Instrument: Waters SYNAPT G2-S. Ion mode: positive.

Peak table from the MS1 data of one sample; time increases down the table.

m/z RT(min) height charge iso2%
340.248 6.93 6.5e3 - -
193.121 6.93 3.8e3 - -
344.188 6.93 2.7e3 - -
227.070 6.93 2.6e3 - -
533.234 6.93 2.5e3 - -
414.299 7.01 4.4e4 1 5
255.211 7.01 3.6e4 - -
489.245 7.01 2.8e4 - -
437.214 7.01 1.7e4 1 -
273.221 7.01 1.2e4 - -
251.127 7.01 9.2e3 - -
393.151 7.01 8.2e3 - -
479.224 7.01 6.7e3 - -
523.250 7.01 3.2e3 - -
163.149 7.01 3.1e3 - -
199.148 7.01 2.6e3 - -
339.267 7.01 2.5e3 - -
533.271 7.07 8.6e3 - -
631.344 7.07 3.5e3 - -
325.162 7.07 2.5e3 - -
353.247 7.07 2.3e3 - -
384.274 7.07 2.2e3 - -
342.263 7.15 1.7e4 - -
555.308 7.15 1.0e4 1 -
512.265 7.15 5.2e3 - -
250.178 7.15 3.3e3 - -
467.224 7.15 3.2e3 1 -
355.263 7.20 1.4e4 - -
430.294 7.20 1.3e4 - -
493.274 7.20 2.9e3 - -
591.312 7.26 9.1e3 - -
357.278 7.26 6.6e3 - -
271.188 7.34 2.5e3 - -
288.289 7.40 1.3e4 - -
419.203 7.40 3.3e3 - -
477.208 7.40 2.8e3 - -
416.315 7.48 3.8e4 1 -
558.245 7.48 9.5e3 1 -
237.148 7.48 5.1e3 - -
405.224 7.48 2.7e3 - -
449.250 7.54 3.9e3 1 -
209.118 7.62 5.2e3 - -
350.254 7.62 3.2e3 1 12
615.350 7.67 2.5e3 - -
316.321 7.73 6.2e3 - -
329.230 7.73 2.1e3 - -
258.280 7.81 2.0e3 - -
341.362 7.87 2.1e3 - -
239.162 7.95 2.2e3 - -
307.188 8.08 6.3e3 1 -
139.988 8.08 2.6e3 - -
359.240 8.14 1.2e4 - -
332.331 8.14 4.8e3 - -
241.177 8.20 7.0e3 - -
360.339 8.20 4.6e3 - -
289.154 8.41 2.2e4 - -
235.169 8.41 6.2e3 - -
360.362 8.41 3.0e3 - -
365.136 8.55 1.0e5 - -
335.219 8.61 6.0e3 - -
269.209 8.61 4.3e3 - -
335.125 8.67 1.6e5 1 -
351.099 8.67 2.2e4 - -
361.235 8.67 1.3e4 - -
610.356 8.67 5.3e3 - -
317.208 8.67 3.3e3 - -
149.023 8.67 2.5e3 - -
421.232 8.67 2.3e3 1 -
313.235 8.67 2.1e3 - -
301.141 8.75 7.2e4 - -
279.193 8.75 3.0e3 1 -
617.367 8.80 9.0e3 - -
573.342 8.80 4.3e3 - -
661.391 8.80 4.3e3 - -
482.812 8.88 2.1e3 - -
283.225 8.94 2.3e3 - -
311.219 8.94 2.3e3 - -
331.224 9.02 2.2e4 - -
313.214 9.02 1.2e4 - -
463.302 9.02 9.5e3 - -
309.204 9.14 5.5e3 - -
297.240 9.28 2.3e4 1 -
473.344 9.28 1.7e4 - -
429.318 9.28 1.5e4 - -
341.266 9.28 1.2e4 1 -
385.291 9.28 9.4e3 - -
517.370 9.28 7.6e3 - -
374.303 9.28 2.9e3 - -
443.333 9.28 2.3e3 1 -
184.889 9.35 3.6e3 - -
144.102 9.41 3.2e3 1 -
311.256 9.49 6.3e4 1 -
355.282 9.49 1.8e4 1 -
170.097 9.49 5.7e3 - -
226.952 9.49 4.7e3 - -
399.308 9.49 2.9e3 1 -
273.167 9.49 2.4e3 - -
427.244 9.49 2.0e3 - -
337.235 9.55 3.1e4 - -
325.271 9.74 1.7e4 1 -
369.297 9.82 5.4e3 - -
217.105 9.88 6.4e3 - -
413.324 9.88 6.2e3 - -
457.350 9.88 5.3e3 - -
501.375 9.88 4.8e3 - -
362.926 9.88 2.4e3 - -
173.079 9.96 1.1e4 - -
550.627 10.01 3.9e3 1 -
393.297 10.61 2.3e4 - -
413.266 10.61 1.7e4 1 3
311.126 10.75 2.7e3 1 -
338.341 10.88 3.1e3 - -
441.297 11.13 5.0e3 1 -
610.183 12.18 5.0e3 1 40
521.381 12.45 2.5e3 - -
684.202 12.51 2.3e3 1 61
125.083 12.72 2.1e3 - -
685.434 12.84 5.7e3 1 -
467.204 12.84 4.2e3 1 -
663.453 12.84 2.6e3 - -
124.087 13.24 1.1e4 1 -
229.141 13.24 4.8e3 - -
216.922 13.24 4.5e3 - -
215.126 13.24 3.5e3 1 -
230.140 13.24 3.4e3 - -
371.162 13.24 2.8e3 1 -
194.118 13.30 3.2e3 1 -
101.951 13.44 4.8e3 - -
133.930 13.44 3.6e3 - -
130.959 13.44 3.6e3 - -
132.956 13.44 2.4e3 - -
118.087 13.44 2.1e3 - -
131.930 13.52 5.0e3 - -
108.962 13.52 2.2e3 - -
141.959 13.65 2.5e3 - -
113.964 13.71 1.7e4 - -
137.988 13.85 9.3e3 1 -
190.933 13.90 1.1e4 - -
130.967 13.90 3.7e3 - -
